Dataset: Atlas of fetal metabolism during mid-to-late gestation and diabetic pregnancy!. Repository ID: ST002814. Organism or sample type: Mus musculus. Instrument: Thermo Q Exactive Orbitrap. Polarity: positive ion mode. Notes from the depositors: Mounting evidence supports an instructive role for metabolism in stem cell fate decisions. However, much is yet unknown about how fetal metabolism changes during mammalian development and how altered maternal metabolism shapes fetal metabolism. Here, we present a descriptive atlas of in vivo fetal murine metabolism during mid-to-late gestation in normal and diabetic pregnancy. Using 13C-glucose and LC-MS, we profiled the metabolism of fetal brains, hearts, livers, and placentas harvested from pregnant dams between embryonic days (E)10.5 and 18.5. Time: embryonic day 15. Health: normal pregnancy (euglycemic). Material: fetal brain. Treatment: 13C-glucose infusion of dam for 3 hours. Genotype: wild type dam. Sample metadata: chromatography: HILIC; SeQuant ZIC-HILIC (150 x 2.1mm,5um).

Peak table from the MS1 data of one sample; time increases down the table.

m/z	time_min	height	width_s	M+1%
437.8984	15.60	5.3e3	60	-
158.9218	15.60	4.7e3	60	-
212.0635	15.66	3.8e4	28	-
212.1306	15.66	3.6e4	31	-
418.8922	15.66	1.7e4	120	-
199.9958	15.66	1.5e4	116	-
261.9455	15.66	9.6e3	127	-
258.9280	15.66	4.6e3	52	-
709.7896	15.66	4.4e3	28	-
156.1382	15.66	4.4e3	102	-
155.9900	15.66	4.1e3	49	-
212.1767	15.72	4.8e4	106	-
212.0531	15.72	1.5e4	73	-
136.9461	15.72	7.6e3	201	-
289.9576	15.72	4.3e3	60	-
374.9025	15.78	1.9e4	123	-
126.0526	15.78	1.5e4	81	-
212.1155	15.78	1.1e4	31	-
212.0715	15.78	1.1e4	31	-
335.1568	15.78	5.5e3	130	-
140.9589	15.78	4.7e3	45	-
300.9224	15.83	7.9e3	138	-
621.3180	15.83	5.9e3	45	-
144.0428	15.83	5.4e3	138	-
299.9554	15.83	3.9e3	28	-
274.9433	15.89	1.1e4	131	-
222.9208	15.89	9.7e3	78	-
220.9191	15.89	8.3e3	106	-
219.9889	15.89	5.8e3	177	-
438.8392	15.89	4.9e3	60	-
201.1233	15.89	4.8e3	194	-
400.8836	15.89	4.5e3	74	-
147.1684	15.89	4.0e3	17	-
354.0350	15.89	3.9e3	38	-
164.9204	15.89	3.8e3	38	-
96.9577	15.95	1.4e4	225	-
284.8666	15.95	6.6e3	45	-
238.8983	15.95	5.4e3	31	-
243.9650	15.95	5.1e3	42	-
710.2195	15.95	4.2e3	46	-
296.9255	16.01	2.3e4	70	-
195.9826	16.01	2.3e4	102	-
340.9150	16.01	1.8e4	63	-
215.9732	16.01	1.1e4	95	-
121.9731	16.01	9.3e3	95	-
196.9667	16.01	7.9e3	116	-
356.0051	16.01	6.5e3	177	-
215.0761	16.01	6.0e3	106	-
173.1363	16.01	5.5e3	127	-
266.9141	16.01	4.9e3	21	-
380.0201	16.01	4.6e3	25	-
392.2865	16.01	4.5e3	42	-
218.8952	16.07	1.4e4	52	-
422.8637	16.07	1.1e4	52	-
120.0237	16.07	9.8e3	159	-
212.0751	16.07	9.8e3	39	-
252.0485	16.07	6.2e3	180	-
214.1800	16.07	4.4e3	28	-
162.9289	16.12	5.1e4	91	-
212.0121	16.12	4.8e4	35	-
219.9825	16.12	3.1e4	134	-
166.9747	16.12	1.0e4	102	-
162.0704	16.12	9.3e3	145	-
122.9699	16.12	8.3e3	84	-
298.9212	16.12	8.0e3	66	-
118.0526	16.12	8.0e3	81	-
161.9986	16.12	7.8e3	197	-
178.9684	16.12	6.4e3	63	-
180.9039	16.12	5.3e3	49	-
160.9012	16.12	5.2e3	24	-
251.0541	16.12	5.2e3	173	-
154.0861	16.12	4.6e3	42	-
120.9724	16.19	7.1e4	138	-
203.9555	16.19	4.5e4	120	-
212.0149	16.19	4.0e4	35	-
212.1792	16.19	3.6e4	45	-
136.9497	16.19	2.3e4	91	-
362.8967	16.19	1.5e4	42	-
406.8867	16.19	1.4e4	42	-
212.0330	16.19	1.4e4	91	-
260.9117	16.19	1.1e4	52	-
212.1390	16.19	1.1e4	28	-
198.9617	16.19	1.1e4	42	-
159.9955	16.19	8.6e3	49	-
244.9020	16.19	8.4e3	38	-
378.8734	16.19	7.6e3	42	-
524.8565	16.19	7.6e3	38	-
384.9045	16.19	7.0e3	63	-
222.9460	16.19	6.2e3	56	-
244.9332	16.19	6.1e3	77	-
206.1388	16.19	4.7e3	18	-
326.8829	16.19	4.7e3	18	-
186.9438	16.24	1.3e5	52	11
202.9215	16.24	1.0e5	52	-
164.9299	16.24	4.2e4	59	-
256.0584	16.24	3.1e4	137	-
218.9484	16.24	2.8e4	45	-
296.0508	16.24	1.5e4	48	-
340.0405	16.24	1.0e4	59	-
264.9331	16.24	1.0e4	31	-
262.9377	16.24	8.9e3	56	-
242.9100	16.24	8.8e3	45	-
306.9278	16.24	8.6e3	45	-
284.9194	16.24	8.3e3	31	-
284.9267	16.24	7.3e3	35	-
528.8287	16.24	6.3e3	18	-
224.9411	16.24	5.3e3	28	-
342.1692	16.24	4.9e3	32	-
226.9361	16.30	1.0e5	39	12
268.8928	16.30	6.0e4	42	-
140.9713	16.30	4.8e4	66	-
250.9326	16.30	2.5e4	35	-
186.9117	16.30	1.9e4	45	-
228.9506	16.30	1.7e4	69	-
184.9611	16.30	1.3e4	59	-
328.9095	16.30	9.3e3	35	-
280.9108	16.30	8.3e3	31	-
204.9223	16.30	7.4e3	38	-
424.0227	16.30	5.9e3	21	-
225.9668	16.30	5.5e3	14	-
292.9076	16.36	7.2e4	24	13
358.8791	16.36	4.9e4	21	17
484.8944	16.36	4.3e4	28	-
206.9431	16.36	3.8e4	28	-
308.8852	16.36	3.3e4	24	-
180.9637	16.36	2.5e4	32	-
374.8563	16.36	2.3e4	24	-
530.8136	16.36	2.0e4	17	34
226.9040	16.36	1.9e4	28	-
266.8964	16.36	1.3e4	21	-
362.0223	16.36	1.0e4	42	-
480.8196	16.36	9.4e3	14	-
402.0149	16.36	8.0e3	25	-
306.9017	16.36	7.5e3	14	-
294.9221	16.36	5.7e3	14	-
398.8716	16.42	3.7e4	21	-
464.8434	16.42	3.2e4	21	-
312.9065	16.42	2.2e4	25	-
356.8965	16.42	1.9e4	21	-
378.8784	16.42	1.8e4	21	-
414.8488	16.42	1.5e4	24	-
546.7913	16.42	1.1e4	14	-
286.9278	16.42	9.8e3	17	-
113.0599	16.42	5.4e3	162	-
570.8090	16.48	1.3e4	17	-
444.8501	16.48	1.1e4	18	-
405.1986	16.48	9.2e3	228	-
163.0292	16.48	8.6e3	112	-
440.8765	16.48	7.4e3	48	-
462.1452	16.48	6.3e3	45	-
203.2229	16.48	5.6e3	159	-
380.8994	16.53	1.8e5	28	6
526.8821	16.53	1.6e5	24	8
340.8811	16.53	1.5e5	24	-
548.8639	16.53	1.2e5	21	6
402.8815	16.53	1.2e5	28	5
632.8460	16.53	1.1e5	21	9
716.8280	16.53	1.1e5	21	10
486.8637	16.53	9.7e4	24	-
800.8105	16.53	8.8e4	21	12
424.8635	16.53	7.9e4	24	-
380.8737	16.53	7.9e4	24	-
570.8457	16.53	7.4e4	21	-
464.8817	16.53	7.4e4	24	-
884.7931	16.53	7.0e4	17	-
446.8453	16.53	6.5e4	24	-
610.8641	16.53	6.4e4	21	-
654.8280	16.53	6.3e4	21	-
694.8460	16.53	5.9e4	21	-
674.8370	16.53	5.0e4	17	-
758.8191	16.53	4.4e4	14	-
136.0214	16.53	4.2e4	170	-
676.8096	16.53	4.1e4	21	-
968.7751	16.53	4.1e4	17	-
705.8370	16.53	4.1e4	14	-
778.8286	16.53	4.1e4	21	-
442.8998	16.53	4.0e4	28	-
738.8101	16.53	3.8e4	17	-
621.8550	16.53	3.7e4	17	-
663.8461	16.53	3.5e4	17	-
508.8457	16.53	3.5e4	21	-
685.8280	16.53	3.4e4	14	-
592.8272	16.53	3.1e4	21	-
842.8011	16.53	3.1e4	17	-
822.7924	16.53	3.0e4	21	-
727.8185	16.53	3.0e4	14	-
590.8548	16.53	3.0e4	17	-
643.8369	16.53	2.9e4	14	-
769.8101	16.53	2.8e4	14	-
926.7844	16.53	2.8e4	14	-
747.8284	16.53	2.7e4	14	-
906.7744	16.53	2.6e4	17	-
552.8096	16.53	2.5e4	21	-
614.8109	16.53	2.5e4	21	-
853.7923	16.53	2.5e4	17	-
811.8018	16.53	2.4e4	14	-
601.8452	16.53	2.4e4	14	-
486.8377	16.53	2.4e4	21	-
789.8193	16.53	2.2e4	14	-
831.8105	16.53	2.1e4	14	-
